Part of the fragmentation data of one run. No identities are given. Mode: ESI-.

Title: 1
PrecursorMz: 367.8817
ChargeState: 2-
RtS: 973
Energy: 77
mz: [59.985, 188.939, 56.996, 206.950, 294.903, 400.867, 312.914, 356.903, 78.959, 340.877, 80.012, 92.066, 250.939, 162.960]
intensity: [999, 625, 441, 354, 258, 233, 159, 76, 76, 61, 39, 35, 33, 33]

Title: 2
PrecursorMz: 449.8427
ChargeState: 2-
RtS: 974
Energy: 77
mz: [188.939, 78.959, 206.950, 370.872, 406.849, 340.877, 92.070, 400.867, 380.868, 564.788, 366.858, 92.064, 362.859, 294.904]
intensity: [999, 913, 751, 633, 540, 527, 365, 337, 337, 280, 278, 250, 237, 237]

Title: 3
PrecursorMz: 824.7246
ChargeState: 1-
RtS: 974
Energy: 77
mz: [59.985, 400.867, 294.903, 312.914, 506.832, 612.795, 188.939, 206.950, 92.067, 80.012, 356.904, 114.965]
intensity: [999, 481, 202, 159, 150, 134, 133, 116, 81, 75, 64, 38]

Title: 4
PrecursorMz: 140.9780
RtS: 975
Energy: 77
mz: [56.996, 59.985, 60.993, 78.959, 122.967, 80.012, 140.978, 96.988]
intensity: [999, 942, 424, 297, 81, 63, 48, 46]

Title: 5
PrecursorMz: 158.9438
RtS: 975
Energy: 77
mz: [78.959]
intensity: [999]

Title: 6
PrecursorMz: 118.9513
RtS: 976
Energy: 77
mz: [78.959]
intensity: [999]

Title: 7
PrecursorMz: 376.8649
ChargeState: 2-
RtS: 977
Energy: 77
mz: [59.985, 56.996, 188.939, 370.872, 206.949, 264.908, 78.959, 294.902, 308.896, 80.012, 250.939, 400.868, 520.826, 114.965]
intensity: [999, 368, 357, 246, 181, 178, 80, 63, 52, 47, 36, 33, 30, 30]

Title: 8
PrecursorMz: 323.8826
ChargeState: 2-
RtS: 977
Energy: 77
mz: [59.985, 56.996, 188.939, 370.872, 264.908, 206.950, 78.959, 308.899, 250.939, 114.937, 80.012, 92.069]
intensity: [999, 315, 298, 252, 234, 216, 174, 104, 36, 36, 33, 33]

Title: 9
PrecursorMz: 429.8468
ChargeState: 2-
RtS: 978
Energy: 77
mz: [59.985, 188.939, 206.949, 78.959, 92.067, 370.873, 264.908, 400.865, 250.940, 406.085, 473.911, 312.911, 340.876, 535.673]
intensity: [999, 319, 221, 214, 201, 186, 99, 94, 61, 59, 54, 53, 47, 47]

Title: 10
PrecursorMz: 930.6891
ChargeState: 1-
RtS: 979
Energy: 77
mz: [400.867, 188.939, 206.950, 294.903, 612.796, 92.065, 312.914, 506.833, 100.985, 356.904, 80.012, 114.965, 718.759, 257.173]
intensity: [999, 844, 433, 188, 162, 152, 142, 117, 74, 71, 70, 61, 54, 48]

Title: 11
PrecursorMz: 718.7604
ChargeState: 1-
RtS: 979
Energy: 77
mz: [59.985, 56.996, 400.869, 294.904, 312.912, 188.939, 356.905, 337.829, 128.969, 116.091, 357.300]
intensity: [999, 501, 243, 112, 111, 100, 87, 52, 51, 48, 44]

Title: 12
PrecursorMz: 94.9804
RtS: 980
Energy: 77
mz: [76.970, 94.980, 75.962, 77.969, 59.967]
intensity: [999, 457, 57, 52, 35]

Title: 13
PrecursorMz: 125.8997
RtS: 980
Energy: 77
mz: [125.900, 61.989, 92.069]
intensity: [999, 11, 6]

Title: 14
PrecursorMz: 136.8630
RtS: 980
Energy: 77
mz: [78.959, 136.863, 96.969]
intensity: [999, 463, 51]

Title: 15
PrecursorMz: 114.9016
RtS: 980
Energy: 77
mz: [114.902, 97.931, 71.014, 92.067, 74.025, 96.927, 54.055]
intensity: [999, 30, 16, 16, 11, 10, 9]

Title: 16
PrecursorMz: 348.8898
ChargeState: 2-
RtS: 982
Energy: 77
mz: [59.985, 188.939, 56.996, 206.950, 294.903, 312.913, 400.867, 264.908, 250.939, 356.903, 92.069, 162.960]
intensity: [999, 624, 355, 335, 150, 130, 130, 73, 45, 42, 32, 30]

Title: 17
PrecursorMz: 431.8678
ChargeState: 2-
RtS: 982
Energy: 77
mz: [188.939, 400.867, 206.949, 294.903, 92.066, 312.914, 78.959, 356.903, 492.908, 106.716, 154.600, 717.950, 92.290, 79.877]
intensity: [999, 799, 579, 327, 310, 288, 147, 126, 111, 101, 100, 100, 92, 89]

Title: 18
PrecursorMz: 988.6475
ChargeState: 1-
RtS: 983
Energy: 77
mz: [264.909, 92.065, 188.939, 370.871, 476.836, 92.071, 776.718, 564.789, 520.824, 206.949, 466.659, 146.870, 765.743, 801.452]
intensity: [999, 646, 416, 339, 325, 316, 272, 260, 249, 209, 176, 173, 168, 159]

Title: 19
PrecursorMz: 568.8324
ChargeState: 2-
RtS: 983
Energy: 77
mz: [400.867, 92.069, 188.939, 294.904, 312.914, 206.950, 356.901, 92.063, 792.569, 177.903, 172.871, 211.773, 319.423]
intensity: [999, 434, 344, 275, 226, 166, 142, 94, 75, 70, 70, 67, 66]

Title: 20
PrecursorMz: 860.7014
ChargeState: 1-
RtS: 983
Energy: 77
mz: [92.069, 59.985, 370.870, 812.952, 735.365, 101.122, 188.939, 80.079, 670.734, 573.118]
intensity: [999, 602, 374, 130, 121, 118, 118, 111, 110, 109]

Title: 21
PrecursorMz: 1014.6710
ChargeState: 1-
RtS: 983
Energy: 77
mz: [188.939, 206.950, 400.866, 888.935, 506.835, 162.959, 873.531, 358.894, 702.338, 924.483, 373.748, 365.390, 182.154, 162.165]
intensity: [999, 499, 488, 93, 92, 92, 87, 78, 77, 75, 75, 73, 73, 70]

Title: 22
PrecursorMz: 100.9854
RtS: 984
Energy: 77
mz: [56.996, 60.993, 80.012]
intensity: [999, 844, 89]

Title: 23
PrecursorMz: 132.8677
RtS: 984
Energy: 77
mz: [132.868, 115.003, 78.959, 71.014]
intensity: [999, 10, 7, 6]

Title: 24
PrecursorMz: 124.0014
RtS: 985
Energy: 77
mz: [59.985, 56.996, 79.957, 60.993]
intensity: [999, 168, 33, 30]

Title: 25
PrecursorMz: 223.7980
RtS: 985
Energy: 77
mz: [123.902, 125.900, 78.959, 198.936, 223.798, 158.944, 83.050, 81.035]
intensity: [999, 978, 876, 601, 69, 48, 43, 35]

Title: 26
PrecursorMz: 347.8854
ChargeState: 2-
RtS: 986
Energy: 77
mz: [59.985, 188.939, 56.996, 206.950, 294.903, 400.867, 312.914, 264.908, 356.903, 250.939, 162.960, 92.066]
intensity: [999, 611, 337, 331, 170, 137, 108, 57, 44, 35, 33, 32]

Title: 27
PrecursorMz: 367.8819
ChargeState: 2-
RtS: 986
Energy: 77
mz: [59.985, 188.939, 56.996, 206.950, 294.903, 400.867, 312.914, 78.959, 356.904, 340.878, 250.939, 162.960, 114.964, 80.012]
intensity: [999, 594, 449, 343, 216, 191, 179, 124, 82, 71, 58, 42, 42, 39]

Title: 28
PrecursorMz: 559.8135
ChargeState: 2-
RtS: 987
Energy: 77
mz: [92.067, 400.865, 188.938, 1044.553, 174.724, 180.988, 771.089, 185.341, 115.314, 136.324, 125.395, 159.067]
intensity: [999, 465, 356, 271, 254, 234, 219, 207, 202, 190, 190, 187]

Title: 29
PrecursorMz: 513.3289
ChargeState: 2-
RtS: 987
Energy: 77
mz: [451.328, 452.333, 81.034, 83.050, 225.161, 188.939, 433.320, 370.872, 78.959, 206.949, 766.203, 128.178, 400.867, 738.379]
intensity: [999, 353, 335, 308, 233, 170, 161, 112, 108, 106, 90, 87, 82, 80]

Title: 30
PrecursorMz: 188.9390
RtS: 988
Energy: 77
mz: [59.985, 56.996, 188.939, 80.012]
intensity: [999, 276, 115, 30]

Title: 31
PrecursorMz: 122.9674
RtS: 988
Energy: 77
mz: [59.985, 56.995]
intensity: [999, 192]

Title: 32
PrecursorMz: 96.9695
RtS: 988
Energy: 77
mz: [78.959, 96.969]
intensity: [999, 67]

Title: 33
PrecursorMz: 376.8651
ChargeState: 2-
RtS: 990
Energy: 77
mz: [59.985, 188.939, 56.996, 370.872, 206.949, 264.908, 92.067, 79.957, 294.903, 308.893, 166.054, 476.837, 520.831, 78.959]
intensity: [999, 333, 311, 227, 200, 145, 113, 107, 95, 51, 47, 45, 45, 36]

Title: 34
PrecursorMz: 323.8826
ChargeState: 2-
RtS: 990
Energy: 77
mz: [59.985, 188.939, 264.908, 56.996, 370.872, 206.950, 78.959, 114.936, 92.070, 116.934, 340.879, 562.313, 241.173, 282.691]
intensity: [999, 405, 362, 319, 236, 224, 162, 143, 89, 81, 69, 56, 46, 45]

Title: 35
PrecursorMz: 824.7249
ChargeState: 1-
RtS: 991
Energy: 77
mz: [59.985, 400.867, 92.065, 294.903, 612.794, 188.938, 312.914, 506.831, 92.071, 78.959, 206.950, 80.012, 114.965, 316.364]
intensity: [999, 527, 265, 247, 205, 173, 172, 168, 140, 121, 105, 100, 79, 77]

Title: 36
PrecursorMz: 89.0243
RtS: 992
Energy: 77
mz: [89.024, 71.014, 64.642]
intensity: [999, 26, 15]

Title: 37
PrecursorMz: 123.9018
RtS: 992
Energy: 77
mz: [123.902, 59.985, 56.996, 92.067]
intensity: [999, 700, 122, 22]

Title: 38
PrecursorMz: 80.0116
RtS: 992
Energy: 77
mz: [62.964, 54.919]
intensity: [999, 243]

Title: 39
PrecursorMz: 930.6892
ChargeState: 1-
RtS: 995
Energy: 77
mz: [92.067, 188.939, 400.868, 206.949, 864.366, 550.704, 506.829, 114.125, 71.013]
intensity: [999, 731, 450, 337, 206, 192, 190, 161, 160]

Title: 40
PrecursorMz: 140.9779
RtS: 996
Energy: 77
mz: [56.996, 59.985, 60.993, 78.959, 80.012, 122.967, 140.978, 97.931, 95.928]
intensity: [999, 799, 377, 191, 82, 70, 70, 34, 31]

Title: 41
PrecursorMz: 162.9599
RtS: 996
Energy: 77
mz: [59.985, 56.996, 122.967, 140.978, 80.012, 66.010]
intensity: [999, 760, 267, 192, 66, 65]

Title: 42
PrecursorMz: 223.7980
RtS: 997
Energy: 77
mz: [123.902, 125.899, 78.959, 198.936, 223.798, 83.050, 92.067]
intensity: [999, 947, 382, 274, 94, 46, 38]

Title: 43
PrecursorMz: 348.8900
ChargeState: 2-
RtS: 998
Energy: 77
mz: [59.985, 188.939, 56.996, 206.950, 294.902, 92.066, 264.908, 312.914, 400.866, 78.959, 384.963, 623.904, 356.905, 302.425]
intensity: [999, 593, 345, 250, 156, 155, 143, 105, 85, 70, 50, 49, 48, 48]

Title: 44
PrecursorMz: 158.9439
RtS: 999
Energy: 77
mz: [78.959]
intensity: [999]

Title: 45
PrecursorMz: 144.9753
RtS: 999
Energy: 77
mz: [56.996, 60.993, 101.061, 80.012, 99.925, 100.985]
intensity: [999, 496, 442, 94, 65, 64]

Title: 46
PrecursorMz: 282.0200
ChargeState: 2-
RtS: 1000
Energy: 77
mz: [78.959, 111.020, 96.969, 241.011, 158.924, 92.068, 62.964]
intensity: [999, 98, 91, 66, 38, 35, 35]

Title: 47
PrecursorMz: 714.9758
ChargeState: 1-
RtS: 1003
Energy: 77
mz: [78.959, 92.067, 260.892, 111.019, 534.240, 496.034, 250.815, 59.940]
intensity: [999, 340, 118, 88, 81, 71, 63, 59]

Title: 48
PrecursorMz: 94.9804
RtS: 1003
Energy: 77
mz: [76.970, 94.980, 75.962, 77.969, 59.967]
intensity: [999, 428, 55, 53, 35]

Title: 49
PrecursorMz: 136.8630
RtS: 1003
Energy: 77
mz: [136.863, 78.959, 96.969]
intensity: [999, 629, 35]

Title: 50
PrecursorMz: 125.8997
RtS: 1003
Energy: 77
mz: [125.900, 92.067, 79.897]
intensity: [999, 8, 5]

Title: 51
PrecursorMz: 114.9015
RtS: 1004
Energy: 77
mz: [114.902, 71.014, 96.927]
intensity: [999, 380, 27]

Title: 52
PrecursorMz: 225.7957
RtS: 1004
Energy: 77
mz: [125.900, 123.902, 127.897, 78.959, 198.936, 83.050, 225.795, 126.904]
intensity: [999, 251, 247, 143, 83, 61, 40, 37]

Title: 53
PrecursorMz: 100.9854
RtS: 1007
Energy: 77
mz: [56.996, 60.993, 80.012]
intensity: [999, 824, 96]

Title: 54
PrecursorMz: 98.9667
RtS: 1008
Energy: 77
mz: [80.963, 60.993, 78.959, 60.009, 79.963, 56.996, 82.030, 56.077, 82.954, 55.972]
intensity: [999, 410, 353, 347, 101, 98, 90, 82, 82, 77]

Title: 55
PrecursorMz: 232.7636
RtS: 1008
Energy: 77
mz: [134.865, 132.868, 92.067, 114.936]
intensity: [999, 699, 63, 35]

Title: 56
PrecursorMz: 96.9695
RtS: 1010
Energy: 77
mz: [78.959, 96.969]
intensity: [999, 66]

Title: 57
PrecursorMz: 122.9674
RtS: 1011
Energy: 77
mz: [59.985, 56.995, 79.957, 92.069]
intensity: [999, 169, 70, 48]

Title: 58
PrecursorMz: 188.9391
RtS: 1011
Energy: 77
mz: [59.985, 56.996, 188.939, 80.012]
intensity: [999, 294, 107, 30]

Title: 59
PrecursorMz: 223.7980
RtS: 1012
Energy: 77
mz: [123.902, 125.900, 78.959, 223.799, 198.936, 83.050, 81.034, 134.865]
intensity: [999, 970, 84, 77, 49, 48, 33, 30]

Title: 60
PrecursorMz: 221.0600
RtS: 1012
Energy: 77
mz: [123.902]
intensity: [999]

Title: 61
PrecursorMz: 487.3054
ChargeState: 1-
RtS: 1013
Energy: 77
mz: [389.207, 410.052, 352.031, 78.959, 395.172, 471.652, 105.056, 237.748]
intensity: [999, 880, 851, 828, 806, 804, 753, 722]

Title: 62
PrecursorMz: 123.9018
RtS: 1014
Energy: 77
mz: [123.902, 59.985, 56.995, 92.066]
intensity: [999, 183, 40, 14]

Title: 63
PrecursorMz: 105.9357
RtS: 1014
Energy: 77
mz: [105.936, 59.996, 63.962, 57.298, 50.469]
intensity: [999, 25, 22, 19, 16]

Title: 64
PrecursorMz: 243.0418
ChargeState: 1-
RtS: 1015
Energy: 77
mz: [156.010, 78.959, 243.042, 72.009, 88.022, 157.013, 92.069]
intensity: [999, 188, 81, 55, 47, 34, 34]

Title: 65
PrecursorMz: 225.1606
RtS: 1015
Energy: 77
mz: [125.900, 123.902, 127.897, 83.050, 78.959, 81.034]
intensity: [999, 583, 151, 43, 33, 32]

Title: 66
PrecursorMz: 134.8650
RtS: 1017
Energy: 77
mz: [134.865, 116.007, 78.959, 72.017, 92.066, 67.047]
intensity: [999, 10, 7, 6, 5, 5]

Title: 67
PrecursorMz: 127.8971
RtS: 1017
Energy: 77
mz: [127.897, 85.029, 89.024, 63.950]
intensity: [999, 36, 35, 18]

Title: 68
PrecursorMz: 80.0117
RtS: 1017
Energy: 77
mz: [62.964, 53.922]
intensity: [999, 142]

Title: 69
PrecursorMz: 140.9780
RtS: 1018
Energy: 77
mz: [56.996, 59.985, 60.993, 78.959, 97.931, 92.066, 116.862, 57.031]
intensity: [999, 720, 402, 373, 343, 191, 131, 107]

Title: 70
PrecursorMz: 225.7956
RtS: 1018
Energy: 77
mz: [125.900, 127.897, 123.902, 83.050, 225.795, 81.034, 78.959, 126.904]
intensity: [999, 277, 228, 85, 49, 48, 44, 30]

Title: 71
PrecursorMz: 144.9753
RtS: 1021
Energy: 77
mz: [101.061, 56.996, 60.993, 99.926, 102.064, 100.926, 92.067, 80.012, 100.985]
intensity: [999, 639, 330, 229, 66, 52, 44, 43, 42]

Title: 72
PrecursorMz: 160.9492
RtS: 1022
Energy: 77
mz: [60.993, 78.959, 72.969, 95.986, 61.988, 80.917, 116.959, 92.069, 78.919]
intensity: [999, 314, 171, 122, 98, 90, 70, 63, 38]

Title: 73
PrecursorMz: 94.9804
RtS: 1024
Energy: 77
mz: [76.970, 94.980, 77.969, 75.962, 59.967]
intensity: [999, 406, 54, 54, 34]

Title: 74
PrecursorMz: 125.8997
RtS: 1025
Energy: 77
mz: [125.900, 102.002]
intensity: [999, 5]

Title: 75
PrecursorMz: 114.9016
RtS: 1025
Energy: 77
mz: [114.902, 71.014, 96.927, 97.931, 108.924]
intensity: [999, 38, 24, 22, 11]

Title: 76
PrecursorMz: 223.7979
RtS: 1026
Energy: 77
mz: [125.900, 123.902, 223.797, 83.050, 134.865]
intensity: [999, 993, 76, 56, 37]

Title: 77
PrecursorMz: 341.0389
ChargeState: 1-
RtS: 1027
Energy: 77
mz: [92.068, 184.002, 78.959, 128.035, 184.016, 193.212, 196.118]
intensity: [999, 859, 382, 344, 277, 263, 257]

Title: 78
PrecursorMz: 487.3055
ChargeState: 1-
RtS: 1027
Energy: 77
mz: [92.070, 80.075, 59.985, 78.959, 123.882, 361.919, 100.883, 86.008, 117.917, 54.004]
intensity: [999, 376, 366, 356, 353, 339, 334, 322, 314, 270]

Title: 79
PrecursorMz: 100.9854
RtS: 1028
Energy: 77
mz: [56.996, 60.993, 80.012]
intensity: [999, 827, 86]

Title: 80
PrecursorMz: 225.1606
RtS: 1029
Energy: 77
mz: [125.900, 123.902, 127.897, 83.050]
intensity: [999, 581, 170, 45]

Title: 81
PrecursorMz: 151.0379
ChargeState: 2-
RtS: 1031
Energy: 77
mz: [58.030, 70.030, 71.014, 128.035, 102.056, 108.038, 112.077, 130.032, 146.045, 113.072, 114.019, 156.066, 138.056, 59.014]
intensity: [999, 401, 389, 380, 315, 313, 254, 239, 226, 167, 154, 136, 115, 106]

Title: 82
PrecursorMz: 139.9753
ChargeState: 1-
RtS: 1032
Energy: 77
mz: [59.985, 60.993, 56.996, 79.957, 78.959, 74.952]
intensity: [999, 477, 305, 141, 124, 81]

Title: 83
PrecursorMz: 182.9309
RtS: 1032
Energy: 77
mz: [59.985, 60.993, 56.996, 78.959, 92.068, 138.941, 182.931]
intensity: [999, 719, 393, 200, 115, 93, 93]

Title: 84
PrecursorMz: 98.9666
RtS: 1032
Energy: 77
mz: [80.963, 60.993, 78.959, 79.963, 60.009, 70.082]
intensity: [999, 770, 285, 144, 138, 132]

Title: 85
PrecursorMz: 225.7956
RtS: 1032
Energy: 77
mz: [125.899, 127.897, 123.902, 83.050, 225.795, 81.034]
intensity: [999, 242, 235, 58, 54, 34]

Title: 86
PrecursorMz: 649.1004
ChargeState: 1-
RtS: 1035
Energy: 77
mz: [92.067, 183.018, 252.038, 209.034, 266.055, 223.011, 212.119, 477.103, 303.958, 65.067]
intensity: [999, 443, 413, 264, 196, 193, 191, 180, 163, 135]

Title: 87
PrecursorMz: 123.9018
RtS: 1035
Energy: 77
mz: [123.902, 59.985, 79.957]
intensity: [999, 19, 11]

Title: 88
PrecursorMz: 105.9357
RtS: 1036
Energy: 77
mz: [105.936, 64.789, 63.962, 98.338, 84.838, 51.985, 70.319, 53.145, 61.790, 63.569]
intensity: [999, 18, 18, 17, 16, 16, 16, 16, 15, 14]

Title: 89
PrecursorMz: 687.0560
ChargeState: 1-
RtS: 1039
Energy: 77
mz: [92.067, 128.035, 267.265, 295.059, 78.959, 305.254]
intensity: [999, 243, 177, 143, 134, 126]

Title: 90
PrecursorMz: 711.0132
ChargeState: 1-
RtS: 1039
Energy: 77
mz: [238.947, 96.909, 137.899, 240.943, 272.206, 210.828, 457.858, 376.955, 76.883]
intensity: [999, 161, 143, 120, 117, 101, 96, 95, 82]

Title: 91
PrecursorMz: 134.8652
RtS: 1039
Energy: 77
mz: [134.865, 78.959, 92.069]
intensity: [999, 48, 6]

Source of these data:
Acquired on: Thermo Q Exactive Orbitrap
Preparation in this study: Cells quenched with liquid nitrogen, extracted with ice-cold methanol by freeze/thaw cycles, dried and resuspended. ZIC-pHILIC HILIC on Dionex 3000 with Q Exactive Orbitrap, positive/negative polarity switching, full scan.
Method: MS/MS negative mode
Run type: pooled QC
Run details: material: Cultured cells; chromatography: HILIC; SeQuant ZIC-pHILIC (150 x 4.2 mm, 5 um)
Data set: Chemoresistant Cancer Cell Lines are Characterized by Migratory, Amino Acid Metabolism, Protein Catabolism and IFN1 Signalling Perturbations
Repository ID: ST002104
